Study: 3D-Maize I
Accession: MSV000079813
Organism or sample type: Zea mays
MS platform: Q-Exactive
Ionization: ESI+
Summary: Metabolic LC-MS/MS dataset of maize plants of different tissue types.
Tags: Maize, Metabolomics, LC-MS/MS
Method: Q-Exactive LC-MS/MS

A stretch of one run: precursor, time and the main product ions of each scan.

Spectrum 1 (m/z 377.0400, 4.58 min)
strong (>30%): 220.9908 156.0443 128.0495
medium (5-30%): 377.0352 361.0301 360.0312 359.0245 295.0676 279.0721 267.0689 222.9910 221.9985 202.9832 174.0550 157.0500 146.0600

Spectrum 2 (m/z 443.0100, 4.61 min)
strong (>30%): 443.0074
weak (<5%): 427.0044 289.1189 242.9753 178.0289 145.0329 140.8639 116.9797 82.8862

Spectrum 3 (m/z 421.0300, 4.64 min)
strong (>30%): 421.0255
medium (5-30%): 140.0263
weak (<5%): 403.0144 357.0031 339.0568 295.0474 293.0479 286.0780 281.0412 277.0572 265.0536 258.0795 257.0748 254.0580 253.0528 230.0848 229.0793 222.0019 203.0369 202.0529 156.0209 142.0251

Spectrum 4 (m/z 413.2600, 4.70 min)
strong (>30%): 267.1227 119.0857 95.0870 81.0713
medium (5-30%): 367.8344 343.2542 341.1999 301.1461 285.1364 279.2356 188.0921 121.1022 109.1026 95.0813 87.0452

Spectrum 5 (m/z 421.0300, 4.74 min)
strong (>30%): 421.0254
weak (<5%): 403.0182 339.0573 322.0498 293.0523 281.0417 277.0543 265.0555 258.0805 257.0725 253.0562 230.0854 229.0794 222.0003 220.9943 202.0528 156.0228 142.0246 140.0280 89.0606

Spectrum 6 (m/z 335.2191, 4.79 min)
strong (>30%): 318.2125 317.2085
medium (5-30%): 289.1817 201.1659 109.1022 84.9611
weak (<5%): 293.9150 272.0670 225.2371 162.2039 107.9571 87.0454 79.0722

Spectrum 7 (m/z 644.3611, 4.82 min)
strong (>30%): 293.1859 210.1488 197.1285 169.1360 167.0839 86.0978
medium (5-30%): 417.2205 406.2788 298.1765 294.1938 275.1782 239.1066 215.1429 198.1334 168.0867 152.1089 139.0875 131.0715 127.1134
weak (<5%): 187.1463 142.1241 141.1401

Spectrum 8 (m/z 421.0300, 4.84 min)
strong (>30%): 421.0252
medium (5-30%): 253.0567
weak (<5%): 403.0226 265.0551 258.0824 257.0734 222.0026 221.8194 202.0516 144.8948 140.0273 80.9378

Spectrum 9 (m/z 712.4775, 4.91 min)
strong (>30%): 280.2633
medium (5-30%): 298.2737 281.2666 280.2346 250.2529
weak (<5%): 280.2208 262.2527 119.0872 95.0860 81.0707

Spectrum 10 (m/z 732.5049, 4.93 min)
strong (>30%): 318.2999
medium (5-30%): 437.1934 319.3032 300.2895 282.2790
weak (<5%): 301.2981 283.2829

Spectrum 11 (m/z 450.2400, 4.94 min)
strong (>30%): 433.2071 155.0702
medium (5-30%): 434.2090 389.1809 311.2581 217.1074 173.0807 156.0758 111.0456
weak (<5%): 261.1365 83.0503

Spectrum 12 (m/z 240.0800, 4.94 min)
strong (>30%): 172.0968 163.0389 105.0339 87.0446
medium (5-30%): 223.1728 173.1007 158.0812 95.0871
weak (<5%): 209.0625 164.0437 121.1032 113.9652 109.1029 97.1024 95.0505 86.0613 83.0868 81.0713

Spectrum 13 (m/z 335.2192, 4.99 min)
strong (>30%): 301.2159 291.2363 291.1979
medium (5-30%): 319.2326 317.2141 291.1630 273.2244 255.2146 233.1576 175.1496 161.1341 149.1343 135.1180 133.1031 123.1180 119.0869 109.1029 107.0866 105.0709 97.1022 95.0867 81.0712

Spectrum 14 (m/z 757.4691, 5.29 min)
strong (>30%): 757.4706
weak (<5%): 499.0022 343.8183 330.9756 269.8996 263.0193 184.0744 135.1175 133.0874 121.1025 93.0713 89.0610 81.0710

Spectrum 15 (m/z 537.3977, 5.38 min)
strong (>30%): 537.4001
weak (<5%): 184.0751 104.1078

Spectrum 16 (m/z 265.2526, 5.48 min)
strong (>30%): 247.2419 225.1309 149.1324 135.1169 123.1170 121.1014 109.1014 98.9846 97.1015 95.0860 83.0861 81.0705
medium (5-30%): 249.2215 177.1660 163.1481 137.1326 111.1171 107.0859 97.0653 93.0713 85.1025 85.0653

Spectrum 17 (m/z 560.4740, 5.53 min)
strong (>30%): 143.0173 133.0876 116.0720 89.0603
medium (5-30%): 542.6144 511.6730 501.3397 403.2343 313.9553 264.1479 231.9285 121.0662 112.9635 93.0712 87.0452 79.0838

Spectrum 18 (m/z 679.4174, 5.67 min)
strong (>30%): 679.4175
weak (<5%): 582.2577 282.9197 219.1775 184.0737 167.8965 149.0616 133.0872 95.0865 93.0709 89.0610 87.0454 83.0869

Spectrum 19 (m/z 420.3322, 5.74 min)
strong (>30%): 406.2738 182.0964 171.1379 130.0652
medium (5-30%): 407.2771 172.1412
weak (<5%): 183.0997

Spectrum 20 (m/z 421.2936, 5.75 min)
strong (>30%): 421.2954 407.2773 406.2738 182.0964 171.1378 130.0652
medium (5-30%): 388.2632 375.2859 183.0996 172.1413 149.0236
weak (<5%): 408.2802 195.1225 165.0907 131.0688 127.1118 109.1015 95.0859 89.0603 87.0446

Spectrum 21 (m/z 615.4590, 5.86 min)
strong (>30%): 615.4573 598.4517 597.4485
medium (5-30%): 319.2238 318.2120
weak (<5%): 599.4562 597.3561 596.4409 337.2343 336.2217 335.2191 320.2271 317.2081 301.2131 95.0860

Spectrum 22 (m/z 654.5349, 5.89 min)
strong (>30%): 315.2003 295.2271 293.2106 277.2161 187.1141 151.1136 81.0704
medium (5-30%): 317.2161 316.2036 293.1800 291.1993 279.2336 278.2231 275.1681 149.1339 135.1180 133.1024 109.1027 107.0873 95.0869 93.0712 85.0773

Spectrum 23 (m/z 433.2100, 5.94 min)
strong (>30%): 433.2073 155.0702
medium (5-30%): 416.3727 389.1808 217.1069 173.0808 156.0739 151.0755 111.0445 83.0505
weak (<5%): 191.1092 129.0559 127.0770

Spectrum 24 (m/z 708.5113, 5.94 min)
strong (>30%): 663.4529 607.3907 551.3279 496.2689 495.2655 439.2029
medium (5-30%): 664.4565 608.3939 552.3315 497.2714 440.2062 384.1436 383.1402 327.0775
weak (<5%): 665.4607 609.3973 553.3349

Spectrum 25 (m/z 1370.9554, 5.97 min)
strong (>30%): 664.4565 663.4532 607.3907 551.3284 495.2656 439.2031
medium (5-30%): 708.5110 608.3937 552.3316 496.2691 440.2064 383.1404
weak (<5%): 709.5118 665.4589 327.0774 184.0734

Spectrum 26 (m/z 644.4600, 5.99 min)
strong (>30%): 365.1396 295.2267 277.2208
medium (5-30%): 644.4552 447.3514 347.1373 335.1724 296.2347 293.2153 278.2225 275.2055 161.1341 151.1130 137.0985 133.1026 121.1022 109.1022 95.0869 93.0709 89.0608 81.0712 79.0553

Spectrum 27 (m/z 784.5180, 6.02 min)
strong (>30%): 293.2109 151.1138
medium (5-30%): 467.2268 439.2332 294.2143 275.2001 177.1299 137.0979 124.0872 122.0729 109.1026 99.0819 95.0870
weak (<5%): 276.2076 265.2559 262.2564 192.1268 159.1184 155.1081 152.1169 121.1017 81.0709

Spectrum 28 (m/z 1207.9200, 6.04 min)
strong (>30%): 616.4626 615.4589
medium (5-30%): 617.4675 614.4460 613.4437 335.2190 195.0992
weak (<5%): 336.2222

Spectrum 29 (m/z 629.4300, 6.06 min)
strong (>30%): 349.2048 295.2263 293.2110 277.2158 257.2270 151.1139 135.1187 121.1026 109.1028 95.0870 81.0713
medium (5-30%): 613.4780 317.2137 294.2170 275.2044 270.2452 173.1337 147.1182 123.1183 97.1022 83.0868 79.0555

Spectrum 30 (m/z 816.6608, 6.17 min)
strong (>30%): 637.5972 636.5925 280.2642 262.2528
medium (5-30%): 655.6099 654.6149 618.5873 600.5734 298.2761 281.2704 263.2607 184.0752 121.1024 109.1022 95.0868 81.0709
weak (<5%): 625.7214 382.7938 245.2263 110.0723 107.0865 97.1031

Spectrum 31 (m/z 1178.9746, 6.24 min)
strong (>30%): 295.2263 293.2109 277.2160 195.1378 151.1115
medium (5-30%): 296.2328 294.2143 275.2043 213.1514 177.1297 173.1172 155.1087 149.1344 137.0974 135.1183 109.1014 99.0820 95.0869 93.0712 81.0711
weak (<5%): 95.0504 83.0865

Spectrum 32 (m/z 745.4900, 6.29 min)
strong (>30%): 293.2108 151.1117
medium (5-30%): 294.2140 275.2004 177.1271 137.0979 135.9885 99.0820 95.0869 88.0221
weak (<5%): 293.1807 293.1654 159.1192 152.1171 119.0874 109.1027 95.0505 85.0773

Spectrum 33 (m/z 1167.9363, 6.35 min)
strong (>30%): 599.4642 592.4628 591.4594 335.2191
medium (5-30%): 600.4677 336.2222 235.1303 195.0992
weak (<5%): 593.4766 591.3721 319.2287

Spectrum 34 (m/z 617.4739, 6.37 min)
strong (>30%): 617.4751 335.2191 195.0992
medium (5-30%): 336.2224 235.1304 196.1024 95.0861
weak (<5%): 305.2488 236.1377 109.1028 81.0712

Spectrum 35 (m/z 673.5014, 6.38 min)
strong (>30%): 673.5009
weak (<5%): 585.3882 391.2531 377.2711 375.2577 339.2545 336.2272 335.2202 321.2461 319.2308 97.1022 95.0866 83.0867 81.0709

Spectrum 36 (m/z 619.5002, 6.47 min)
strong (>30%): 619.5027 339.1905
medium (5-30%): 341.2068 340.1940 336.2223 335.2185 325.2164
weak (<5%): 339.1526 317.2132 295.2305 277.2204 235.1335 221.1165 121.1024 81.0710

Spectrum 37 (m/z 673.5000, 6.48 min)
strong (>30%): 673.5004
medium (5-30%): 337.2411 319.2287 95.0870
weak (<5%): 613.4916 585.3832 582.8372 393.2668 391.7083 375.2562 337.2047 335.2218 321.2430 277.2180 255.8967 191.1818 143.8857 126.9245 109.1022 97.1027 83.0865 81.0712

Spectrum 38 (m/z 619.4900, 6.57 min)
strong (>30%): 339.1908 335.2188
medium (5-30%): 341.2093 340.1932 337.1797 336.2290 325.2170 317.2151 235.1333 195.0993
weak (<5%): 357.2081 343.2240 318.2191 232.1985 221.1171 89.0606

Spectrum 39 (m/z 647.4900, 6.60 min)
strong (>30%): 647.4852
medium (5-30%): 391.2455 335.2219 315.1964 81.0710
weak (<5%): 630.4913 527.6293 384.2248 338.2206 337.2763 152.9677 149.1336 147.1186 121.1021 109.1026 95.0868 83.0868

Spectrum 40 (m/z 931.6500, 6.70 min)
strong (>30%): 931.6465
medium (5-30%): 335.2639 313.2793
weak (<5%): 909.7999 381.6527 343.1277 261.2237 97.9678 95.9869 95.0864 81.0713

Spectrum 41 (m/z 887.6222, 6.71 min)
strong (>30%): 887.6213
medium (5-30%): 608.2576 607.2648 548.2367 547.2318
weak (<5%): 855.0751 843.2209 609.2714 550.2500 549.2525 398.1694 342.4257 97.1015 91.0717

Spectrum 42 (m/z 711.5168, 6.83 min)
strong (>30%): 711.5165
weak (<5%): 599.3933

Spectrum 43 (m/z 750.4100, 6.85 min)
strong (>30%): 711.3800 710.3836 709.3802 307.2629
medium (5-30%): 695.3499 694.3506 693.3486 308.2664 95.0861 81.0713
weak (<5%): 109.1027

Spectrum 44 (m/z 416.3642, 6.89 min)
strong (>30%): 416.3647 151.0754
medium (5-30%): 191.1066 152.0795 150.0675
weak (<5%): 205.1217 192.1099 177.0910 164.0832

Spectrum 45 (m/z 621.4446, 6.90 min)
strong (>30%): 621.4462 339.1904
medium (5-30%): 357.1994 340.1938 327.2268
weak (<5%): 328.2317 295.2261

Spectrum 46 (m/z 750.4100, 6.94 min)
strong (>30%): 711.3801 710.3831 709.3798
medium (5-30%): 694.3513 693.3501
weak (<5%): 695.3477 307.2626

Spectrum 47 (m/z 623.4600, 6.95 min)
strong (>30%): 623.4641
weak (<5%): 608.4108 607.3973 552.3345 551.3358 511.3461 495.2716 439.2114 383.1461 343.2253 340.1983 339.1937 327.0817 321.1505 297.2820 293.2153 284.9608 81.0712

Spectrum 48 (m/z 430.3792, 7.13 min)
strong (>30%): 430.3800 165.0910 164.0832
medium (5-30%): 205.1223 166.0944 163.1118
weak (<5%): 226.9512 191.1066 177.0909 158.9641 149.0962 136.0884 90.9771

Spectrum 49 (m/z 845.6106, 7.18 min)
strong (>30%): 845.6106
weak (<5%): 779.5941 778.5865

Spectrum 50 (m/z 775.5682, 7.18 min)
strong (>30%): 775.5687
weak (<5%): 371.0507 162.9988 90.9778

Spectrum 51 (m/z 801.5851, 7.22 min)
strong (>30%): 801.5846
weak (<5%): 521.3199 463.3437 226.9543 146.9837 86.0974

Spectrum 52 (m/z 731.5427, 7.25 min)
strong (>30%): 731.5426
weak (<5%): 620.4435 475.3116

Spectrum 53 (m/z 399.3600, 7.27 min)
strong (>30%): 399.3617 109.0664 97.0652
medium (5-30%): 381.3599 359.2211 353.4034 336.3411 311.3009 310.1239 172.1360 163.0000 133.0870 131.9994 128.9548 121.9676 109.1025 95.0867 90.9781 89.0607 87.0453 83.0871 81.0711

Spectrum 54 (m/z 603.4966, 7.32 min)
strong (>30%): 603.4960 263.1640 207.1016 177.1300
medium (5-30%): 121.0665 87.0446
weak (<5%): 567.4568 480.2232 319.2293 300.2935 270.7888 264.1706 219.1405 204.9170 178.1327 169.7923 163.0775 163.0013 143.0175 141.9974 119.0994 90.9781

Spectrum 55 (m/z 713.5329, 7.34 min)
strong (>30%): 713.5323
weak (<5%): 601.4192 578.5244

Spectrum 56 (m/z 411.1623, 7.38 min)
strong (>30%): 411.1623
medium (5-30%): 343.2226 83.0867
weak (<5%): 345.1702 345.1331 344.2281 338.9926 301.1446 286.1253 242.0022 188.0942 173.1369 171.9073 158.9656 149.1341 148.9838 97.1026 97.0659 95.0868 90.9779 87.0451

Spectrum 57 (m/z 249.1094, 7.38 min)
strong (>30%): 249.1126 179.0946 161.0835 87.0453
medium (5-30%): 191.1463 137.0836 123.0817 110.0721

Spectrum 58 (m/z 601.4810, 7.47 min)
strong (>30%): 601.4791
medium (5-30%): 317.2094
weak (<5%): 585.6813 497.1093 381.3104 378.4027 318.2175 275.1529 190.7970 175.1027 163.0001 138.8227 129.1696 112.0646 108.1033

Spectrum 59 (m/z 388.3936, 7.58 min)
strong (>30%): 388.3937 91.0547
medium (5-30%): 297.3384 296.3303 184.9813 173.0835 155.0723
weak (<5%): 252.9701 234.8925 217.1096 184.8905 172.0979 133.0874 111.0453 92.0589 90.9775 87.0453 83.0724

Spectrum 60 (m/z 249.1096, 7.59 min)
strong (>30%): 249.1126 179.0945 161.0819 137.0842 87.0457
medium (5-30%): 135.0665 116.9837 112.0883 110.0722 90.9779
